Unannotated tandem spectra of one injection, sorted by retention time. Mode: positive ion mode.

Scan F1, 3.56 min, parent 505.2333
84.9596 (100), 102.9705 (2), 182.0114 (1), 193.1334 (3), 215.1167 (1), 238.0258 (2), 249.0908 (73), 250.0949 (8), 251.1064 (3), 267.1015 (71), 268.1049 (8), 285.1119 (40), 286.1149 (5), 291.1452 (4), 295.0961 (81), 295.1949 (2), 296.0990 (12), 303.1223 (19), 304.1274 (2), 313.1070 (77), 313.2040 (2), 314.1107 (9), 331.1175 (31), 332.1209 (3), 505.2334 (4)

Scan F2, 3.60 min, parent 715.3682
84.9600 (4), 249.0905 (6), 267.1012 (6), 285.1136 (6), 295.0966 (98), 296.0992 (12), 313.1071 (100), 314.1104 (18), 331.1178 (74), 332.1208 (9), 505.2329 (91), 506.2362 (21), 523.2457 (31), 524.2445 (10)

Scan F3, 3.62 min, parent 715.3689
84.9598 (7), 249.0920 (6), 267.1008 (5), 285.1121 (4), 295.0965 (88), 296.1002 (11), 313.1071 (100), 314.1110 (13), 331.1180 (68), 332.1204 (9), 505.2325 (75), 506.2354 (18), 507.2373 (3), 523.2430 (24), 524.2468 (7)

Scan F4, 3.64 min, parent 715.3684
84.9594 (6), 249.0906 (6), 267.1010 (6), 285.1106 (3), 295.0960 (88), 296.0999 (11), 303.1213 (3), 313.1069 (100), 314.1114 (14), 331.1180 (58), 332.1219 (9), 505.2321 (74), 506.2355 (19), 523.2444 (26), 524.2467 (8)

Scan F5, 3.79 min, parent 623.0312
289.9426 (19), 331.9551 (22), 351.9604 (17), 393.9701 (48), 413.9756 (22), 415.9735 (30), 455.9895 (21), 475.9951 (30), 477.9877 (40), 540.0051 (79), 558.0163 (21), 623.0316 (100)

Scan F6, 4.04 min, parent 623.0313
331.9533 (30), 393.9707 (39), 413.9758 (16), 415.9729 (19), 455.9877 (27), 475.9962 (38), 477.9872 (40), 540.0052 (87), 558.0164 (27), 623.0311 (100)

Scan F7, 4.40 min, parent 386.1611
91.0541 (4), 120.0799 (6), 245.1288 (8), 264.1019 (100), 265.1049 (8), 283.0751 (14), 301.0873 (10), 319.0962 (7)

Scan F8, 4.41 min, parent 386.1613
120.0802 (10), 140.0681 (6), 228.0818 (4), 245.1285 (10), 264.1018 (100), 265.1050 (6), 283.0747 (17), 301.0866 (12), 319.0977 (8)

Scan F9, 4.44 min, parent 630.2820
245.1278 (3), 264.1022 (100), 265.1040 (6), 386.1627 (27), 386.6635 (12), 387.1665 (4), 389.1742 (2), 508.2236 (4)

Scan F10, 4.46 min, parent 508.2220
245.1287 (2), 264.1019 (28), 265.1062 (2), 267.1100 (100), 268.1134 (4), 283.0736 (2), 386.1635 (3), 386.6650 (2)

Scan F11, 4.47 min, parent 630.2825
264.1020 (100), 265.1057 (5), 386.1621 (31), 386.6634 (11), 387.1653 (6)

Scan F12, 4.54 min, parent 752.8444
264.1016 (100), 265.1038 (6), 266.0985 (3), 386.1620 (15), 386.6628 (7), 387.1639 (2), 508.2220 (17), 508.7231 (11), 509.2247 (4), 630.2821 (2)

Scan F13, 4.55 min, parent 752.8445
264.1015 (100), 265.1045 (6), 266.0980 (2), 386.1621 (15), 386.6629 (6), 387.1643 (3), 508.2223 (20), 508.7240 (11), 509.2262 (4), 630.2850 (2)

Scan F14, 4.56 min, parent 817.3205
283.0754 (29), 284.0781 (5), 301.0866 (28), 302.0896 (4), 319.0958 (19), 320.1010 (4), 329.0804 (100), 330.0832 (15), 347.0910 (44), 348.0943 (8), 527.1949 (8), 573.2004 (39), 574.2039 (11)

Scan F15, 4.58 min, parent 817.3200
283.0746 (34), 284.0782 (6), 301.0857 (29), 302.0882 (4), 319.0958 (17), 320.0993 (3), 329.0805 (100), 330.0847 (17), 347.0915 (47), 348.0945 (7), 527.1966 (10), 573.1999 (38), 574.2036 (14), 575.2060 (3)

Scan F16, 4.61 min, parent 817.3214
283.0749 (31), 284.0780 (4), 301.0851 (34), 302.0882 (5), 319.0948 (19), 329.0800 (100), 330.0832 (15), 347.0909 (47), 348.0934 (7), 527.1959 (12), 528.1973 (4), 573.2000 (43), 574.2021 (14), 575.2057 (3)

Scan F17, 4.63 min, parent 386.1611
70.0650 (4), 120.0802 (10), 140.0683 (5), 169.0559 (6), 201.1372 (4), 228.0818 (5), 245.1277 (8), 264.1013 (100), 265.1024 (6), 283.0749 (17), 301.0861 (12), 319.0994 (10)

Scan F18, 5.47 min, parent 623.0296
393.9705 (41), 413.9760 (24), 415.9733 (26), 455.9887 (32), 477.9870 (42), 540.0051 (76), 558.0157 (30), 623.0316 (100)

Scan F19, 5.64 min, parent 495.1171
70.0651 (1), 110.0708 (10), 111.0735 (1), 123.0255 (1), 162.1023 (2), 166.0613 (2), 171.0289 (2), 199.0240 (33), 200.0277 (4), 201.0188 (2), 207.1243 (3), 211.9957 (13), 213.0028 (5), 214.0098 (3), 217.1073 (1), 227.0192 (26), 228.0234 (3), 229.0160 (2), 233.0120 (1), 235.1184 (100), 236.1214 (12), 245.9836 (12), 247.9797 (1), 261.0071 (34), 262.0099 (4), 263.0036 (4), 495.1182 (29)

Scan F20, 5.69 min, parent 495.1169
110.0702 (6), 166.0594 (1), 171.0297 (1), 199.0240 (19), 200.0280 (2), 211.9959 (7), 213.0016 (3), 214.0101 (2), 227.0186 (15), 228.0243 (2), 235.1182 (100), 236.1218 (14), 245.9831 (6), 261.0066 (26), 262.0096 (4), 263.0013 (3), 495.1171 (16)

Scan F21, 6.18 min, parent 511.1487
110.0702 (10), 178.1326 (5), 199.0235 (20), 211.9958 (6), 223.1561 (7), 227.0187 (14), 245.9843 (5), 251.1497 (100), 252.1530 (13), 261.0063 (29), 511.1482 (11)

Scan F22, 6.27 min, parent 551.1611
123.0655 (4), 197.0246 (5), 198.0333 (4), 246.0004 (10), 261.0241 (65), 262.0269 (7), 263.0199 (5), 291.1443 (100), 292.1476 (14), 551.1625 (22)

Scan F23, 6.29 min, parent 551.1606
197.0262 (5), 198.0341 (6), 243.0159 (4), 246.0019 (13), 261.0246 (74), 262.0277 (7), 263.0199 (7), 291.1446 (100), 292.1479 (16), 551.1625 (27)

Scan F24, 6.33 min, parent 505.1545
123.0656 (10), 167.0152 (3), 181.0309 (8), 215.0193 (14), 245.1030 (5), 261.0979 (3), 291.1450 (100), 292.1471 (14), 505.1569 (6)

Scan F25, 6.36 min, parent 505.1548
123.0654 (11), 181.0323 (7), 215.0191 (13), 230.1164 (4), 261.0990 (6), 291.1451 (100), 292.1469 (16), 505.1563 (8)

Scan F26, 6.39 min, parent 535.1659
123.0660 (11), 183.0466 (42), 211.0414 (7), 230.0058 (5), 245.0293 (55), 246.0322 (7), 291.1443 (100), 292.1490 (15), 535.1660 (15)

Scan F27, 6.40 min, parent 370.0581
110.0595 (68), 111.0621 (4), 123.0256 (5), 124.0333 (3), 130.0654 (3), 138.0498 (3), 171.0289 (8), 184.0011 (5), 185.0074 (2), 199.0240 (55), 200.0270 (5), 201.0200 (2), 211.9956 (41), 213.0030 (11), 213.9918 (2), 214.0105 (6), 215.0141 (2), 217.9873 (3), 227.0188 (31), 228.0224 (4), 230.9600 (3), 233.0112 (3), 245.9836 (27), 246.9856 (3), 261.0066 (100), 262.0096 (12), 263.0029 (7), 370.0597 (6)

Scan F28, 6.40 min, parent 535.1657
123.0666 (9), 183.0468 (42), 196.0184 (3), 197.0277 (4), 211.0420 (7), 230.0075 (4), 245.0298 (50), 246.0320 (4), 291.1446 (100), 292.1488 (17), 535.1666 (15)

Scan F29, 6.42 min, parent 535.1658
123.0665 (9), 183.0470 (41), 184.0496 (4), 211.0416 (5), 245.0298 (45), 246.0307 (7), 291.1450 (100), 292.1475 (17), 535.1678 (16)

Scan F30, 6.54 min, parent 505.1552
123.0658 (12), 139.0207 (2), 167.0162 (3), 168.0229 (2), 169.0304 (2), 181.0313 (9), 182.0376 (2), 215.0190 (13), 216.0217 (1), 230.1155 (3), 245.1031 (3), 258.1112 (2), 261.0981 (5), 275.1138 (3), 276.1199 (2), 291.1447 (100), 292.1474 (14), 505.1565 (5)

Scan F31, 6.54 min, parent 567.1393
123.0665 (10), 213.0025 (3), 243.9676 (34), 244.9716 (6), 258.9965 (11), 261.9782 (6), 277.0018 (54), 278.0040 (6), 278.9991 (5), 291.1452 (100), 292.1468 (14), 567.1409 (59)

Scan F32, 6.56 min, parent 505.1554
123.0660 (12), 139.0209 (2), 167.0154 (3), 168.0229 (2), 169.0313 (1), 181.0310 (9), 181.0861 (1), 182.0370 (2), 215.0187 (14), 216.0220 (1), 230.1155 (3), 245.1024 (4), 258.1111 (2), 261.0971 (5), 275.1131 (3), 276.1200 (1), 291.1445 (100), 292.1477 (15), 505.1567 (6)

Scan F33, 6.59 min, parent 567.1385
123.0666 (6), 167.0157 (2), 200.9492 (1), 201.0029 (2), 210.9883 (3), 211.9961 (2), 213.0036 (3), 214.0100 (2), 226.0117 (2), 230.0073 (2), 242.9598 (2), 243.9676 (39), 244.9721 (6), 245.1046 (2), 245.9638 (3), 258.9923 (8), 259.9971 (2), 261.0987 (2), 261.9795 (5), 275.1163 (2), 277.0020 (63), 278.0051 (7), 278.9977 (6), 291.1452 (100), 292.1479 (16), 567.1396 (56)

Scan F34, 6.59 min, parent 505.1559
123.0662 (9), 139.0213 (3), 167.0150 (2), 168.0240 (2), 181.0316 (9), 215.0197 (13), 230.1163 (3), 245.1032 (3), 261.0981 (4), 275.1125 (3), 291.1448 (100), 292.1488 (15), 505.1566 (8)

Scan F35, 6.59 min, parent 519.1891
123.0659 (8), 181.0493 (5), 183.0466 (27), 186.0340 (6), 201.0571 (8), 214.0286 (10), 229.0524 (75), 230.0553 (9), 291.1451 (100), 292.1474 (15), 519.1910 (18)

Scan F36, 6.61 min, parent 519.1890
123.0655 (10), 183.0463 (20), 186.0327 (5), 201.0575 (6), 214.0287 (11), 229.0524 (72), 230.0544 (8), 291.1455 (100), 292.1474 (17), 519.1895 (16)

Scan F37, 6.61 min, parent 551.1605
123.0675 (6), 227.9909 (32), 228.9964 (10), 243.0138 (5), 245.9991 (19), 261.0247 (88), 262.0279 (10), 263.0203 (6), 291.1445 (100), 292.1483 (11), 551.1618 (72)

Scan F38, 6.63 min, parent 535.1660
123.0654 (5), 155.0525 (4), 183.0465 (33), 197.0265 (3), 211.0419 (5), 230.0081 (4), 245.0294 (45), 246.0339 (5), 291.1445 (100), 292.1486 (15), 533.1545 (4), 535.1674 (13)

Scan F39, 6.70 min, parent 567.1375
123.0658 (5), 167.0153 (2), 201.0033 (1), 210.9873 (2), 211.9955 (2), 213.0033 (3), 214.0105 (2), 215.0183 (2), 225.0035 (2), 226.0113 (1), 230.0061 (2), 242.9599 (2), 243.9673 (39), 244.9716 (7), 245.9647 (4), 258.9911 (8), 259.9969 (2), 261.0974 (2), 261.9781 (6), 275.1134 (1), 276.1208 (2), 277.0015 (60), 278.0042 (7), 278.9976 (5), 291.1445 (100), 292.1475 (15), 295.9840 (2), 567.1394 (41)

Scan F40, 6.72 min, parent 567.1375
123.0661 (5), 167.0156 (1), 197.9798 (1), 210.9877 (3), 211.9951 (2), 213.0028 (3), 214.0107 (2), 215.0187 (1), 225.0033 (2), 226.0104 (2), 230.1157 (1), 242.9595 (2), 243.9675 (41), 244.9713 (6), 245.1033 (1), 245.9640 (4), 258.9913 (8), 259.9968 (2), 261.0978 (2), 261.9783 (6), 275.1136 (1), 277.0016 (64), 278.0046 (8), 278.9980 (6), 291.1447 (100), 292.1476 (15), 295.9840 (2), 567.1397 (45)

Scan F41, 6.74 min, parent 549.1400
184.9945 (5), 198.0031 (6), 230.9840 (5), 231.9915 (33), 232.9943 (5), 233.9868 (7), 274.0024 (100), 275.0053 (27), 275.9984 (26), 531.1187 (7), 549.1419 (39)

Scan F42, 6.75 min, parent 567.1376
123.0659 (5), 167.0155 (1), 197.9794 (1), 210.9877 (3), 211.9948 (2), 213.0033 (3), 214.0105 (2), 215.0180 (1), 225.0035 (2), 226.0108 (2), 242.9592 (1), 243.9674 (42), 244.9715 (7), 245.1029 (1), 245.9634 (4), 258.9910 (8), 259.9969 (3), 261.0979 (2), 261.9784 (5), 275.1126 (1), 277.0014 (63), 278.0045 (8), 278.9975 (6), 291.1445 (100), 292.1479 (15), 293.1506 (1), 295.9837 (4), 567.1393 (42)

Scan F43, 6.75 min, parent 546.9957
184.9960 (3), 198.0038 (4), 216.9675 (2), 227.0079 (3), 230.9828 (3), 231.9916 (26), 232.9928 (2), 233.9890 (4), 274.0022 (100), 275.0045 (11), 275.9989 (9)

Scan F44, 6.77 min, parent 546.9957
184.9951 (3), 198.0027 (4), 227.0085 (3), 230.9847 (3), 231.9917 (27), 233.9883 (3), 274.0021 (100), 275.0047 (11), 275.9983 (7)

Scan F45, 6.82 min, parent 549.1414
231.9911 (4), 243.9860 (6), 259.0095 (5), 274.0025 (46), 275.0049 (12), 275.9996 (11), 291.1435 (4), 399.1097 (4), 441.1216 (8), 442.1288 (5), 469.1016 (4), 473.0768 (4), 489.1245 (7), 501.0715 (8), 501.1444 (4), 531.1172 (10), 532.1194 (3), 549.1437 (100)

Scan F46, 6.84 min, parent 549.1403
243.9864 (4), 259.0085 (4), 274.0019 (16), 275.0046 (4), 275.9987 (4), 291.1431 (2), 341.1244 (2), 359.1348 (3), 399.1108 (4), 413.1271 (2), 414.1322 (2), 415.1422 (2), 437.1280 (2), 441.1208 (7), 442.1259 (4), 469.0991 (4), 473.0779 (6), 475.1126 (3), 489.1252 (8), 490.1284 (2), 501.0715 (8), 501.1437 (4), 502.0736 (3), 519.1010 (3), 531.1183 (14), 532.1213 (4), 533.1152 (3), 549.1425 (100)

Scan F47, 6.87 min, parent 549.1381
243.9856 (4), 259.0096 (5), 274.0021 (2), 341.1241 (2), 359.1356 (3), 399.1115 (3), 413.1292 (3), 415.1410 (2), 437.1298 (2), 441.1104 (8), 442.1217 (4), 443.1361 (2), 469.1006 (7), 470.1021 (3), 473.0769 (6), 474.0804 (2), 475.1092 (3), 483.1150 (2), 489.1254 (7), 501.0709 (14), 501.1446 (3), 502.0761 (4), 515.0891 (2), 519.0992 (2), 531.1193 (15), 532.1193 (5), 533.1137 (3), 549.1404 (100)

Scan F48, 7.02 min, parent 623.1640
181.0853 (91), 232.0960 (19), 289.9423 (17), 363.0398 (72), 393.9691 (29), 475.9921 (24), 477.9901 (39), 540.0049 (47), 623.1669 (100)

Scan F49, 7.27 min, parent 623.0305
331.9541 (30), 393.9698 (31), 455.9868 (30), 475.9931 (25), 477.9919 (37), 540.0061 (84), 558.0160 (28), 623.0318 (100)

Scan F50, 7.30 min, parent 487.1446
320.0747 (2), 393.1378 (11), 394.1413 (3), 409.1312 (2), 411.0930 (11), 426.1207 (4), 429.1057 (7), 439.1435 (12), 440.1469 (3), 441.1046 (3), 443.1187 (4), 453.1034 (4), 457.0993 (36), 458.1059 (6), 471.1157 (15), 472.1207 (7), 473.1163 (2), 487.1469 (100)

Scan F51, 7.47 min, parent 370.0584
124.0340 (3), 171.0291 (7), 199.0242 (34), 200.0266 (4), 201.0210 (4), 211.9954 (26), 213.0019 (7), 214.0101 (5), 217.9886 (3), 227.0185 (19), 228.0219 (3), 245.9831 (14), 246.9856 (3), 261.0068 (100), 262.0095 (11), 263.0031 (10)

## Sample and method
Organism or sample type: Burkholderia
Instrument: impact
Time: 48 h
Extract: ethyl acetate
Strain: Burkholderia cenocepacia J2315
Medium: LB
Title: Burkholderia trimethoprim LB
